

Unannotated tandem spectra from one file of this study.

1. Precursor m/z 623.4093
mz,intensity
582.2457,100
600.2558,35
460.1389,34
620.2678,25
315.1338,15
587.1931,14
582.1879,8
584.2070,5
425.2748,4

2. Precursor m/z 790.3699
mz,intensity
323.1966,100
210.1125,7
561.0916,6
265.1537,5
768.2553,4

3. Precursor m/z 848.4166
mz,intensity
323.1966,100
210.1125,7
561.0916,6

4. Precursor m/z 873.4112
mz,intensity
323.1966,100
210.1125,7
561.0916,6
370.1756,3

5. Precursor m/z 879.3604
mz,intensity
323.1966,100
210.1125,7
561.0916,6
370.1756,3

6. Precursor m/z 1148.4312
mz,intensity
484.1721,100
697.0738,20
1055.1740,9

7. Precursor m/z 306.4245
mz,intensity
284.1264,100
199.0732,57
200.1651,10
81.0690,7
187.9562,2

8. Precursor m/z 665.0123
mz,intensity
577.1333,100
624.0095,19

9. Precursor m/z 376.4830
mz,intensity
229.1556,100
70.0654,82
362.1376,39
351.1368,25
364.1899,11
336.1513,9
85.0650,5
350.1037,3

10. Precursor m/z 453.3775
mz,intensity
280.1189,100
244.0969,88
109.0288,58
437.1946,34
114.0555,32
430.1542,30
325.1119,23
81.0339,22
393.2014,20
448.1496,11
434.1592,9
243.0523,6
169.1340,5
423.2580,4

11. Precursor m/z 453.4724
mz,intensity
280.1189,100
244.0969,88
437.1946,34
114.0555,32
430.1542,30
81.0339,22
393.2014,20
434.1592,9
423.2580,4
320.0132,2

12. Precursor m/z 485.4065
mz,intensity
280.1189,100
244.0969,88
453.1901,61
479.1855,14
353.1053,12
169.1340,5
468.0153,4
423.2580,4

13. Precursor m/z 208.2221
mz,intensity
178.0509,100
154.0712,90
140.0511,32

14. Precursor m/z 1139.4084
mz,intensity
1139.4069,100
539.1156,79

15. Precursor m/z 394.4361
mz,intensity
262.1317,100
202.1095,67
339.1223,26
317.0900,4
279.0711,3

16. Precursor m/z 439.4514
mz,intensity
232.0964,100
402.1491,22
415.2333,18
140.1075,13
191.0285,2

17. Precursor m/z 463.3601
mz,intensity
271.1057,100
124.0403,5

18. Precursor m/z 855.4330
mz,intensity
806.3344,100

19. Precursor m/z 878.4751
mz,intensity
358.2698,100
227.1752,32

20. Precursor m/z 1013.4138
mz,intensity
548.2101,100

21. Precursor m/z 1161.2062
mz,intensity
548.2101,100
1161.2048,7

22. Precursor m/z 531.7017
mz,intensity
257.0885,100
360.1379,86
250.0698,76
170.0612,47
346.1264,39
358.1283,34
303.1237,32
372.1410,11

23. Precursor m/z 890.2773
mz,intensity
259.2021,100
442.2326,38
853.4800,22
777.2157,10
849.3120,6

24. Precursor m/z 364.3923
mz,intensity
250.0698,100
170.0612,62
346.1264,51
306.1932,12

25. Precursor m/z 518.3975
mz,intensity
500.1840,100
368.1364,47
193.0843,14
503.1931,7

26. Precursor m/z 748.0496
mz,intensity
495.9729,100
209.0378,92
451.9830,66
748.0487,38
723.0896,26
352.0594,21
250.0402,16
407.9921,9
294.0653,9
308.0691,9

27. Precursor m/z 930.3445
mz,intensity
873.0784,100

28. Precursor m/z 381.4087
mz,intensity
376.2509,100
218.0271,7
189.0581,5
376.4161,2

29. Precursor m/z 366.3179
mz,intensity
288.1818,100
242.1759,66
304.0945,35

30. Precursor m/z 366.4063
mz,intensity
288.1818,100
242.1759,66
224.1649,64

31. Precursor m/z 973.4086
mz,intensity
417.2488,100

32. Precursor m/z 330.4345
mz,intensity
107.0498,100
314.1303,35
321.1241,24
309.1202,20
270.1705,12
266.1760,7
317.1262,4
284.1856,4
312.1804,2
207.1092,2

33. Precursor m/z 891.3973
mz,intensity
803.3324,100
831.2962,64
736.3271,47
718.4143,8

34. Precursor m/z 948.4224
mz,intensity
392.2538,100
417.2488,12

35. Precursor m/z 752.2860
mz,intensity
495.9729,100
209.0378,92
451.9830,66
750.0481,49
748.0487,38
723.0896,26
352.0594,21
250.0402,16
407.9921,9
294.0653,9
308.0691,9

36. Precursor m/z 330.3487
mz,intensity
107.0498,100
325.1072,57
314.1303,35
321.1241,24
270.1705,12
81.0696,8
266.1760,7
284.1856,4
312.1804,2

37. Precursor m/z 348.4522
mz,intensity
176.0695,100
325.1072,64
330.1932,39
288.1818,34
309.1202,23
242.1759,23
224.1649,22
336.1243,21
161.0810,20
343.1186,19

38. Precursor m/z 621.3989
mz,intensity
474.1166,100
378.0620,59
539.1145,51
603.3865,6
621.3987,5

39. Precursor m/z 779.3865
mz,intensity
707.0116,100
476.2008,58
459.1927,47
401.0423,44
691.0149,38
657.1989,29
736.0163,29
496.9587,19

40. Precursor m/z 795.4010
mz,intensity
259.2017,100
707.0116,3
701.1986,3

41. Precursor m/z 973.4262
mz,intensity
638.1469,100
415.2900,21
941.3942,13
437.1700,4

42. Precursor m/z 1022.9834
mz,intensity
638.1469,100
664.0255,52
293.1868,17
1022.9832,2

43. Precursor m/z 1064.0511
mz,intensity
752.0424,100

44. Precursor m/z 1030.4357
mz,intensity
638.1469,100
415.2900,21
941.3942,13
440.0976,7
437.1700,4
390.2468,4

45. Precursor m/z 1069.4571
mz,intensity
548.2085,100
599.1586,21
440.0976,13
390.2468,6
519.1991,3

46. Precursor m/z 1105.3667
mz,intensity
548.2085,100
431.2647,20
779.1455,4
1043.2878,4

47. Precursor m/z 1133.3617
mz,intensity
548.2085,100
599.1586,21
440.0976,13
390.2468,6
519.1991,3

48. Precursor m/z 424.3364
mz,intensity
310.0911,100
398.1609,55
222.0995,51
384.1612,49
162.0784,46
370.1592,36
376.1301,23
390.1558,8
336.0937,4

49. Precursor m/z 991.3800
mz,intensity
664.0255,100
293.1868,34
960.3979,14
988.1842,4
598.9943,4

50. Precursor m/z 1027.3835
mz,intensity
323.1958,100
431.2647,23
960.3979,15
988.1842,4

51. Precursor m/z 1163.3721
mz,intensity
548.2085,100
561.1999,6
779.1455,4
1043.2878,4

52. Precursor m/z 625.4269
mz,intensity
612.1725,100
425.0517,12

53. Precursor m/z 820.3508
mz,intensity
785.3169,100
813.2778,94
820.3503,71
364.1742,47
659.1034,37
422.0266,6

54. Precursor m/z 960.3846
mz,intensity
293.1868,100
440.0976,42
651.0644,25
635.0703,8
857.4639,7

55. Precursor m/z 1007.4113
mz,intensity
293.1868,100
431.2647,65
960.3979,42
988.1842,12

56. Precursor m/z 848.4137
mz,intensity
323.1958,100
357.1803,40

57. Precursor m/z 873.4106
mz,intensity
323.1958,100
357.1803,40
261.1591,30

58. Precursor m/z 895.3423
mz,intensity
323.1958,100
785.3169,27
813.2778,25
820.3503,19
364.1742,13
857.4639,2

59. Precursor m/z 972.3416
mz,intensity
323.1958,100
357.1803,40
261.1591,30
431.2647,23
960.3979,15
779.1455,5

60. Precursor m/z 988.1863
mz,intensity
323.1958,100
357.1803,40
960.3979,15
988.1842,4

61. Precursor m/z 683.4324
mz,intensity
659.2443,100
409.1111,95
670.2498,12
683.4316,7

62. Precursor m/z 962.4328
mz,intensity
539.1151,100
261.1591,61
388.2406,15

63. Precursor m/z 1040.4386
mz,intensity
392.2541,100
539.1151,9
412.2213,4

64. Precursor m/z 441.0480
mz,intensity
268.0147,100
303.0073,11
211.9103,8
233.9841,3

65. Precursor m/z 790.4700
mz,intensity
674.2602,100
746.3268,18
717.4284,3

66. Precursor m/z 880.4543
mz,intensity
410.2055,100
330.2374,17
785.3126,2

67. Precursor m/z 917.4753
mz,intensity
857.2556,100
410.2055,18
829.2592,6
898.5623,4
330.2374,3

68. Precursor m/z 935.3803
mz,intensity
330.2374,100
785.3126,12

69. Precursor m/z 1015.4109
mz,intensity
437.1323,100

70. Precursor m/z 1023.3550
mz,intensity
1015.4106,100
437.1323,81

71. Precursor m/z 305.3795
mz,intensity
287.1435,100
272.1173,49
161.0911,25
242.1760,16
288.1818,15
224.1650,15
122.0605,12
270.1398,8
270.1704,8
277.1075,6
266.1759,5
147.1176,5
95.0849,5
258.0524,4

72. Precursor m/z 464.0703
mz,intensity
312.0048,100
211.9103,8
233.9841,3

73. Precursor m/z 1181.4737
mz,intensity
622.1930,100
1181.4731,7
1173.4626,4
607.2160,3
620.1953,2

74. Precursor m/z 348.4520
mz,intensity
330.1930,100
242.1760,68
330.1268,61
315.0508,51
122.0605,51
270.1704,32
345.1162,26
95.0849,19
316.1384,10
97.0733,4
345.2083,4
192.1384,3
273.0392,3

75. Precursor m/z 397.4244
mz,intensity
275.1068,100
370.1269,84
345.1162,32
356.1710,18
97.0733,5

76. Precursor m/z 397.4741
mz,intensity
275.1068,100
370.1269,84
330.1268,76
345.1162,32
95.0849,23
356.1710,18
97.0733,5

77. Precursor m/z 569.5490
mz,intensity
113.0621,100
397.2101,88
415.2194,28
285.1450,19
551.2713,15
331.0833,10
509.2601,9
95.0495,7
208.1091,5
439.2066,4
382.1968,3
86.0607,3
113.1521,3
510.2068,2

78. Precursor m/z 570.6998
mz,intensity
113.0621,100
397.2101,88
415.2194,28
285.1450,19
472.1930,16
551.2713,15
331.0833,10
509.2601,9
95.0495,7
208.1091,5
243.1453,5
439.2066,4
382.1968,3
86.0607,3

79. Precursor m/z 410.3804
mz,intensity
380.1488,100
264.0876,74
204.0950,20
406.1552,18
70.0655,18
352.1515,10
370.1269,9
302.1504,9
399.1540,5
402.1508,4
188.0957,4

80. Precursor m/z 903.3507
mz,intensity
293.1859,100
864.5207,13

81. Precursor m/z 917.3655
mz,intensity
293.1859,100
490.2174,14
912.5036,14
864.5207,13
863.2565,13
261.1598,13
835.3579,11
917.3633,10

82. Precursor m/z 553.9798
mz,intensity
312.0048,100

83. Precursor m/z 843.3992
mz,intensity
273.2182,100

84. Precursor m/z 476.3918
mz,intensity
466.1756,100
472.0584,68
454.2330,19
463.2480,12

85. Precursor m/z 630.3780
mz,intensity
479.1794,100
382.1977,62
606.2117,53
559.2770,37
362.0567,28
421.1092,20
536.0867,11
472.2551,10
623.2506,6
538.0910,5
515.2842,4

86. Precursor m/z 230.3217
mz,intensity
160.0753,100
124.0402,18
65.0387,14
121.0270,4
93.0335,3

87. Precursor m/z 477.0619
mz,intensity
449.1679,100
354.0989,20
472.0584,10
456.0377,6
463.1201,5
430.0579,4

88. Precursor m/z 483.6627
mz,intensity
318.1225,100
396.1639,68
193.0780,45
308.0927,36
386.1290,6
348.0537,4
104.0345,4
397.2096,4
326.1698,3
